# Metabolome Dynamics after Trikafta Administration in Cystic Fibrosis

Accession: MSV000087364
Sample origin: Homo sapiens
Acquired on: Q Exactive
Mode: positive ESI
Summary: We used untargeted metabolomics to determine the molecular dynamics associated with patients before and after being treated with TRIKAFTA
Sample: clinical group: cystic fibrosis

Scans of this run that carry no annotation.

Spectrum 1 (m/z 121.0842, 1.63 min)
61.8445:0.052|63.1847:0.057|65.8285:0.057|67.5627:0.057|93.0695:0.108|98.7416:0.057|104.0575:0.324|121.0842:1.000
